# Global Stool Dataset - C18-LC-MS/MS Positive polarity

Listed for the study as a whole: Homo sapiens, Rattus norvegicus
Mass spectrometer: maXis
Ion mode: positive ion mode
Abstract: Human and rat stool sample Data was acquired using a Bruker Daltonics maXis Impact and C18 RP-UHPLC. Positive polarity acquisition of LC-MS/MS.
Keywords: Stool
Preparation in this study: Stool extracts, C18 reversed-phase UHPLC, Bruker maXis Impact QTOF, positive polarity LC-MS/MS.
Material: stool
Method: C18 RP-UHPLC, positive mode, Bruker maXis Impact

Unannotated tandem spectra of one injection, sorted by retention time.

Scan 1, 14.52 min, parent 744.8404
121.027 = 641
175.138 = 542
179.068 = 974
180.079 = 677
380.240 = 656
409.272 = 474
429.283 = 583
440.271 = 542
487.324 = 411
498.873 = 401
662.485 = 406
679.464 = 682
700.146 = 562
700.482 = 542
706.169 = 615
726.152 = 1000
741.181 = 443
741.455 = 573

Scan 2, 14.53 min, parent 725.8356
175.134 = 53
244.169 = 34
273.185 = 44
380.245 = 49
389.250 = 51
409.265 = 56
438.289 = 62
447.294 = 44
467.311 = 48
496.337 = 54
563.383 = 41
621.423 = 52
679.456 = 40
680.459 = 40
706.143 = 63
706.483 = 58
707.160 = 35
725.833 = 1000

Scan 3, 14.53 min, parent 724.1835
117.092 = 461
157.125 = 475
175.130 = 555
313.191 = 501
342.223 = 517
351.223 = 834
380.250 = 909
389.257 = 875
409.263 = 720
438.289 = 1000
438.795 = 928
447.296 = 750
467.313 = 411
467.813 = 562
496.336 = 536
505.333 = 493
563.380 = 643
706.486 = 464

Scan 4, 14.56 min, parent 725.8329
157.101 = 43
175.135 = 45
331.212 = 32
342.218 = 34
380.248 = 69
390.259 = 32
409.268 = 93
409.775 = 34
438.287 = 72
447.292 = 30
467.307 = 43
496.332 = 55
525.350 = 48
554.367 = 32
583.399 = 35
679.460 = 32
699.465 = 36
725.836 = 1000

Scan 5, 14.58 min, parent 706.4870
117.090 = 63
371.247 = 38
380.240 = 40
389.252 = 49
409.269 = 58
438.286 = 43
438.782 = 57
447.299 = 63
467.318 = 83
467.803 = 49
496.326 = 46
505.343 = 61
525.345 = 49
563.371 = 49
612.424 = 32
621.427 = 93
679.459 = 70
706.486 = 1000

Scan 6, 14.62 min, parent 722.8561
117.090 = 480
157.101 = 632
175.133 = 498
351.225 = 459
380.245 = 574
389.252 = 566
409.267 = 456
438.287 = 703
447.292 = 763
448.296 = 374
467.307 = 1000
467.815 = 436
496.329 = 562
505.334 = 479
525.358 = 550
554.366 = 391
621.414 = 573
679.453 = 581

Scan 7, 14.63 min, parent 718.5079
157.102 = 326
157.122 = 317
175.133 = 331
186.122 = 324
215.139 = 376
233.173 = 518
380.246 = 470
389.252 = 542
409.268 = 1000
438.292 = 693
438.792 = 374
447.297 = 568
467.311 = 500
467.815 = 340
496.327 = 687
505.334 = 443
525.347 = 556
525.851 = 404

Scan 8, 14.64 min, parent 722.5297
313.202 = 379
351.229 = 370
380.247 = 605
389.252 = 425
409.266 = 761
409.768 = 369
438.289 = 1000
438.789 = 363
447.290 = 602
467.313 = 817
467.808 = 442
496.330 = 416
496.834 = 372
505.335 = 587
525.349 = 524
563.383 = 330
621.423 = 454
679.461 = 385

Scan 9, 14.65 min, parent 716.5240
117.092 = 346
157.104 = 293
233.175 = 460
313.202 = 311
351.231 = 471
380.243 = 514
380.750 = 421
389.253 = 678
409.266 = 620
409.774 = 449
438.292 = 1000
447.297 = 542
467.312 = 794
467.811 = 342
496.331 = 524
496.830 = 409
505.335 = 335
554.384 = 321

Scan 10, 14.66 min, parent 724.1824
175.134 = 402
186.123 = 454
380.246 = 536
409.267 = 730
409.770 = 479
438.292 = 1000
438.789 = 512
447.295 = 864
467.309 = 917
467.812 = 545
496.328 = 577
496.834 = 555
505.339 = 506
525.355 = 679
525.855 = 407
554.372 = 409
563.383 = 401
679.464 = 559

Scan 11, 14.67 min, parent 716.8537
157.124 = 392
175.131 = 562
244.169 = 410
331.210 = 361
351.227 = 616
380.250 = 476
389.252 = 750
409.274 = 779
438.290 = 874
438.792 = 600
447.295 = 436
467.313 = 1000
496.334 = 745
496.835 = 593
505.337 = 564
525.355 = 861
554.872 = 377
621.426 = 386

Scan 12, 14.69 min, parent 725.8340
215.145 = 23
380.246 = 43
380.752 = 27
389.252 = 41
390.266 = 25
409.268 = 52
438.292 = 67
438.792 = 26
447.292 = 44
467.311 = 85
496.330 = 45
505.335 = 33
525.354 = 27
525.857 = 33
563.380 = 27
621.415 = 30
679.460 = 30
725.835 = 1000

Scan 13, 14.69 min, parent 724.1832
351.224 = 400
380.247 = 809
389.254 = 460
409.268 = 877
409.768 = 398
438.289 = 1000
438.791 = 401
447.295 = 985
467.312 = 988
467.808 = 407
496.331 = 607
505.338 = 503
525.354 = 478
525.855 = 583
563.380 = 728
583.392 = 374
621.421 = 469
679.469 = 429

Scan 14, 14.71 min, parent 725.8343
157.103 = 28
175.132 = 22
215.146 = 25
351.227 = 24
380.246 = 37
389.255 = 36
409.268 = 55
438.291 = 51
447.293 = 30
467.311 = 45
496.331 = 45
505.339 = 24
525.354 = 22
525.853 = 25
563.378 = 23
621.419 = 32
679.463 = 27
725.834 = 1000

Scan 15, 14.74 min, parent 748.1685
317.676 = 96
333.183 = 110
360.317 = 102
380.755 = 87
426.737 = 88
438.274 = 131
556.347 = 101
686.760 = 88
700.818 = 163
725.501 = 499
725.837 = 1000
726.164 = 449
726.505 = 196
726.827 = 149
727.173 = 213
727.365 = 106
746.150 = 376
746.495 = 527

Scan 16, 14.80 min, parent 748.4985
212.148 = 89
331.215 = 85
469.308 = 90
525.373 = 91
551.316 = 91
698.425 = 97
725.495 = 829
725.831 = 1000
725.928 = 107
726.163 = 730
726.506 = 601
726.827 = 99
727.155 = 86
745.494 = 113
746.160 = 186
746.487 = 372
746.623 = 86
746.827 = 193

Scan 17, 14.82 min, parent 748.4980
262.130 = 76
426.236 = 92
469.786 = 81
620.890 = 94
628.551 = 83
725.506 = 1000
725.833 = 834
726.166 = 740
726.342 = 135
726.505 = 503
726.830 = 247
727.154 = 128
727.200 = 143
727.531 = 82
727.567 = 101
746.139 = 143
746.492 = 274
746.838 = 149

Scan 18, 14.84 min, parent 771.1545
305.091 = 113
345.257 = 113
371.910 = 126
596.740 = 100
692.314 = 102
720.631 = 124
721.416 = 105
724.869 = 113
725.499 = 525
725.836 = 1000
726.182 = 320
726.432 = 130
726.480 = 418
726.516 = 318
726.859 = 111
727.537 = 113
746.493 = 111
754.471 = 119

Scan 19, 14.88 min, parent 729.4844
725.501 = 192
725.705 = 22
725.835 = 1000
726.171 = 811
726.317 = 23
726.505 = 648
726.836 = 250
727.169 = 137
727.504 = 45
727.842 = 27

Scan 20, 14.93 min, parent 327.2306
117.961 = 141
158.969 = 126
206.872 = 314
212.879 = 228
218.880 = 168
222.869 = 314
230.881 = 126
231.026 = 144
235.899 = 240
243.219 = 129
251.797 = 210
256.264 = 158
266.184 = 151
271.182 = 139
284.229 = 131
307.223 = 171
325.210 = 260
327.232 = 1000

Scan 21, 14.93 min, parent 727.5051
380.246 = 22
438.289 = 24
725.501 = 952
725.656 = 20
725.835 = 1000
727.512 = 21

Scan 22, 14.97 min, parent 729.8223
725.488 = 49
725.498 = 54
725.831 = 275
726.167 = 1000
726.327 = 24
726.386 = 21
726.503 = 604
726.653 = 24
726.838 = 362
727.058 = 31
727.171 = 160
727.501 = 77
727.848 = 39

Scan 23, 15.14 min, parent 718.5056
157.121 = 405
175.132 = 489
351.227 = 399
380.246 = 463
389.254 = 605
409.266 = 1000
409.772 = 583
429.288 = 420
438.290 = 611
438.787 = 587
447.299 = 927
467.309 = 662
467.816 = 419
496.328 = 471
496.832 = 657
505.336 = 437
525.846 = 443
554.377 = 542

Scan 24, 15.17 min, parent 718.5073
157.109 = 292
175.132 = 394
186.121 = 404
313.199 = 442
331.209 = 293
351.228 = 649
380.247 = 479
389.248 = 654
409.266 = 954
409.770 = 458
429.282 = 292
438.292 = 667
447.291 = 512
467.309 = 1000
467.812 = 479
496.329 = 694
525.346 = 695
583.400 = 300

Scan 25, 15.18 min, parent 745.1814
215.144 = 122
322.205 = 115
409.756 = 135
428.742 = 120
447.280 = 154
467.298 = 197
496.834 = 132
505.349 = 127
506.347 = 115
563.376 = 119
725.502 = 332
725.511 = 691
725.615 = 117
725.835 = 906
726.184 = 353
726.508 = 216
741.001 = 128
745.187 = 1000

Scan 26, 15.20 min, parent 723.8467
117.091 = 474
157.106 = 359
351.227 = 475
380.246 = 687
389.249 = 719
409.268 = 945
438.281 = 883
438.788 = 522
447.294 = 688
467.312 = 906
496.330 = 484
496.833 = 416
505.341 = 1000
525.348 = 378
554.370 = 467
563.372 = 435
621.416 = 368
679.455 = 560

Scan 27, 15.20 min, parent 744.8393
157.131 = 153
175.137 = 187
267.190 = 143
310.093 = 141
342.236 = 163
380.752 = 248
389.239 = 185
438.308 = 238
467.312 = 179
496.337 = 264
506.333 = 191
621.434 = 161
679.403 = 153
725.496 = 844
725.829 = 564
726.173 = 415
727.181 = 149
744.843 = 1000

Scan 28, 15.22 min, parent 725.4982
186.124 = 33
215.142 = 23
342.219 = 22
380.249 = 31
389.252 = 27
409.266 = 45
438.292 = 31
447.292 = 25
467.308 = 27
496.331 = 35
505.335 = 27
525.342 = 28
525.862 = 28
554.870 = 32
563.381 = 23
621.416 = 28
679.469 = 22
725.500 = 1000

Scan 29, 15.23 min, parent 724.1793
175.132 = 443
342.228 = 402
371.241 = 474
389.250 = 480
409.267 = 1000
438.289 = 665
438.789 = 701
467.306 = 965
467.814 = 634
496.336 = 675
497.336 = 408
505.337 = 435
525.350 = 443
525.849 = 726
554.377 = 549
563.377 = 486
621.417 = 632
679.467 = 569

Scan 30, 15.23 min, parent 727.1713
117.091 = 63
380.240 = 42
380.746 = 30
389.247 = 72
409.270 = 43
438.292 = 39
447.288 = 37
467.304 = 56
467.803 = 34
496.331 = 33
497.336 = 31
525.349 = 27
724.981 = 43
725.059 = 28
725.412 = 29
725.498 = 1000
725.592 = 33
727.174 = 101

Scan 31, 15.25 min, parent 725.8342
157.103 = 25
371.241 = 24
380.251 = 37
380.742 = 22
389.256 = 25
409.268 = 32
438.288 = 42
438.785 = 35
467.311 = 58
467.807 = 29
505.339 = 25
525.349 = 26
554.369 = 37
563.379 = 28
583.397 = 29
621.418 = 27
679.461 = 37
725.836 = 1000

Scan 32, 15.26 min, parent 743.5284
118.095 = 767
228.819 = 485
233.183 = 575
342.217 = 820
380.237 = 599
408.759 = 479
437.282 = 461
437.783 = 611
438.295 = 838
447.289 = 527
458.310 = 569
467.305 = 1000
468.296 = 467
496.513 = 665
525.345 = 587
554.884 = 455
699.481 = 785
725.516 = 880

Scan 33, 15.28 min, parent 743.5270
186.120 = 447
233.168 = 586
380.256 = 656
389.249 = 437
437.267 = 456
447.292 = 711
467.819 = 456
484.294 = 395
496.335 = 405
496.839 = 847
505.345 = 516
525.345 = 1000
554.395 = 484
554.877 = 419
563.386 = 381
583.403 = 600
583.901 = 428
621.420 = 502

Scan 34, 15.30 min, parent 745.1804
157.107 = 66
247.832 = 38
371.235 = 51
380.250 = 63
409.267 = 72
438.289 = 40
438.796 = 47
467.819 = 44
496.827 = 47
525.360 = 44
525.850 = 52
554.880 = 51
563.359 = 38
725.511 = 102
725.828 = 76
726.161 = 77
737.516 = 48
745.184 = 1000

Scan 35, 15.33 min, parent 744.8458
313.213 = 64
380.248 = 55
380.745 = 53
389.258 = 57
409.267 = 146
447.291 = 69
467.309 = 88
467.821 = 70
468.310 = 80
496.330 = 86
506.356 = 62
525.341 = 52
563.377 = 57
621.423 = 89
725.503 = 89
725.829 = 99
737.501 = 68
744.846 = 1000

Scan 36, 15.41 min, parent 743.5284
117.090 = 539
342.226 = 444
380.742 = 521
409.266 = 593
409.765 = 664
429.261 = 447
429.288 = 433
438.284 = 1000
447.296 = 467
467.304 = 952
496.331 = 664
496.834 = 516
505.336 = 476
525.349 = 598
554.382 = 481
554.881 = 439
679.459 = 649
737.508 = 501

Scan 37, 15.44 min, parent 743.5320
117.089 = 322
244.164 = 472
273.191 = 330
380.241 = 748
409.265 = 651
409.774 = 410
429.303 = 469
438.285 = 1000
447.297 = 319
467.309 = 625
467.814 = 467
496.324 = 614
505.329 = 383
554.373 = 823
554.882 = 493
583.412 = 351
737.491 = 566
737.510 = 528

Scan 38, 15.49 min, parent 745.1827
117.091 = 26
215.143 = 21
313.192 = 28
380.753 = 28
389.254 = 33
409.267 = 51
438.289 = 40
447.297 = 27
467.310 = 52
467.805 = 37
496.342 = 30
496.838 = 30
505.335 = 31
621.416 = 31
737.497 = 25
737.511 = 25
738.500 = 26
745.181 = 1000

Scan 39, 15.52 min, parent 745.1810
157.120 = 22
175.133 = 38
186.122 = 26
244.163 = 25
380.238 = 24
409.269 = 59
438.289 = 40
447.290 = 28
467.309 = 50
496.318 = 27
505.338 = 22
525.357 = 27
525.847 = 25
554.369 = 21
563.375 = 30
679.461 = 26
738.514 = 25
745.180 = 1000

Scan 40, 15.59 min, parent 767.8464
351.235 = 138
367.189 = 132
409.760 = 126
726.165 = 122
744.856 = 1000
744.982 = 128
745.175 = 485
745.266 = 146
745.509 = 466
745.616 = 124
745.849 = 214
745.946 = 128
746.180 = 128
758.656 = 126
761.133 = 161
765.501 = 221
765.848 = 208
766.204 = 155

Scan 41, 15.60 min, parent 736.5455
186.125 = 596
233.175 = 520
351.225 = 427
351.736 = 375
380.251 = 797
380.743 = 786
389.252 = 528
409.266 = 763
438.288 = 581
438.792 = 457
447.288 = 625
467.308 = 1000
496.329 = 686
496.832 = 369
525.355 = 491
525.855 = 509
554.373 = 599
641.432 = 475

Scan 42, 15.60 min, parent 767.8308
288.983 = 213
407.265 = 158
565.404 = 161
676.803 = 174
730.539 = 168
744.845 = 1000
745.179 = 787
745.515 = 995
745.851 = 487
746.116 = 153
746.233 = 174
746.533 = 295
746.822 = 179
752.215 = 163
764.189 = 161
765.502 = 245
765.833 = 445
766.167 = 240

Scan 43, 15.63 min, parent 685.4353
117.094 = 73
129.099 = 57
241.038 = 55
343.217 = 55
378.005 = 80
397.041 = 61
535.141 = 63
543.417 = 80
615.579 = 61
640.913 = 72
641.451 = 84
642.010 = 69
668.457 = 75
669.315 = 72
680.511 = 63
683.309 = 67
683.427 = 79
685.434 = 1000

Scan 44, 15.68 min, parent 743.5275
380.247 = 575
389.255 = 388
409.268 = 479
409.773 = 485
438.289 = 583
438.790 = 473
447.290 = 693
467.307 = 1000
467.805 = 339
496.329 = 485
496.831 = 425
505.331 = 367
506.345 = 324
554.365 = 531
563.376 = 353
621.425 = 467
679.461 = 395
737.504 = 369

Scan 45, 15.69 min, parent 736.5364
117.091 = 301
175.132 = 394
186.124 = 292
342.211 = 260
380.248 = 347
380.744 = 263
389.257 = 276
409.267 = 999
409.766 = 462
438.288 = 870
438.787 = 281
447.294 = 604
467.304 = 1000
496.330 = 719
496.831 = 297
525.347 = 526
526.347 = 273
554.373 = 431

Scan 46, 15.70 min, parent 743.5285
117.092 = 596
186.120 = 862
351.222 = 789
371.245 = 414
380.248 = 638
389.252 = 624
409.265 = 769
438.287 = 1000
447.290 = 808
467.311 = 916
467.807 = 464
496.327 = 859
505.332 = 481
525.348 = 661
563.384 = 533
621.419 = 436
679.465 = 430
737.503 = 709

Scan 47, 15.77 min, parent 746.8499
186.123 = 23
409.270 = 23
447.295 = 21
525.854 = 24
744.848 = 1000
745.019 = 21
745.181 = 983

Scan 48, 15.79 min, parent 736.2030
117.091 = 415
175.131 = 489
186.123 = 452
331.214 = 351
351.222 = 485
380.244 = 454
380.751 = 479
389.250 = 351
409.267 = 608
429.281 = 335
438.285 = 618
467.309 = 1000
467.806 = 372
496.327 = 649
496.836 = 682
505.339 = 479
525.346 = 709
554.379 = 421

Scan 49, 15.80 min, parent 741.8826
175.133 = 634
186.123 = 578
273.184 = 551
380.246 = 506
389.252 = 622
409.264 = 776
438.288 = 1000
438.794 = 507
447.292 = 835
467.311 = 936
496.333 = 738
496.830 = 477
525.352 = 649
525.856 = 481
554.873 = 464
563.383 = 708
679.458 = 464
737.497 = 775

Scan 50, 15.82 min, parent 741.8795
186.124 = 475
331.205 = 490
380.243 = 609
389.253 = 506
409.269 = 604
409.772 = 500
438.288 = 1000
447.292 = 780
467.311 = 614
467.808 = 691
468.314 = 397
496.329 = 702
496.828 = 418
525.353 = 475
554.370 = 530
563.383 = 440
583.393 = 389
737.506 = 392

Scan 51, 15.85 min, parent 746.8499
438.291 = 22
744.848 = 903
745.072 = 22
745.181 = 1000

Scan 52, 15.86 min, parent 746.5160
380.247 = 23
409.270 = 21
438.284 = 48
467.310 = 32
467.810 = 32
496.337 = 31
525.345 = 22
679.460 = 26
744.844 = 1000
746.513 = 61

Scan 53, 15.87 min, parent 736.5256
117.088 = 322
186.124 = 553
380.241 = 381
380.741 = 265
389.251 = 284
400.267 = 281
409.265 = 591
438.290 = 1000
438.792 = 288
447.298 = 316
467.307 = 801
467.806 = 485
496.336 = 511
496.826 = 291
497.332 = 254
505.334 = 277
525.350 = 329
583.387 = 312

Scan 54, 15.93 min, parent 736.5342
117.093 = 442
186.125 = 742
233.175 = 439
351.732 = 566
380.244 = 717
380.753 = 747
389.252 = 777
409.267 = 807
438.290 = 1000
447.293 = 501
467.304 = 576
467.802 = 437
468.317 = 519
496.333 = 998
496.833 = 729
505.331 = 601
554.363 = 496
583.390 = 484

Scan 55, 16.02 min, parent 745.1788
157.120 = 17
175.132 = 15
186.123 = 17
313.195 = 18
371.242 = 24
380.247 = 29
409.262 = 30
438.291 = 44
447.289 = 28
467.308 = 23
467.810 = 29
496.330 = 35
496.832 = 16
525.344 = 35
554.879 = 18
563.371 = 17
621.426 = 21
745.181 = 1000

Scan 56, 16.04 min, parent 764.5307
157.106 = 122
358.063 = 101
380.246 = 109
400.760 = 112
409.271 = 115
467.318 = 174
496.310 = 139
525.865 = 106
583.911 = 115
739.868 = 118
744.849 = 774
745.175 = 419
745.517 = 463
745.841 = 266
745.934 = 111
746.164 = 203
746.707 = 103
764.528 = 1000

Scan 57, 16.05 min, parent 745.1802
175.132 = 20
186.124 = 19
215.146 = 16
273.186 = 17
380.246 = 16
409.267 = 24
438.289 = 49
438.793 = 19
447.293 = 15
467.304 = 32
496.325 = 31
505.333 = 14
554.364 = 30
563.371 = 17
583.398 = 16
679.463 = 14
737.503 = 21
745.180 = 1000

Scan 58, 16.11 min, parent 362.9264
90.985 = 104
99.121 = 91
155.075 = 96
158.964 = 1000
161.019 = 105
165.148 = 97
170.024 = 83
207.965 = 97
212.232 = 97
226.954 = 535
229.101 = 125
232.171 = 88
233.069 = 91
262.283 = 96
265.082 = 156
303.152 = 91
322.322 = 91
361.146 = 160

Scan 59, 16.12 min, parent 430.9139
90.976 = 143
147.017 = 69
150.086 = 64
158.963 = 1000
161.019 = 122
179.123 = 66
184.889 = 67
184.980 = 69
226.951 = 551
227.027 = 106
227.960 = 63
228.927 = 65
228.948 = 73
232.999 = 63
256.228 = 64
294.930 = 124
327.229 = 64
383.279 = 69

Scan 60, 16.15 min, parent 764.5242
158.965 = 59
216.920 = 111
218.918 = 108
226.949 = 216
294.933 = 69
351.723 = 70
354.896 = 103
409.261 = 72
438.791 = 100
447.291 = 60
496.321 = 60
744.841 = 675
744.928 = 103
745.178 = 813
745.515 = 705
745.854 = 255
746.184 = 120
764.525 = 1000
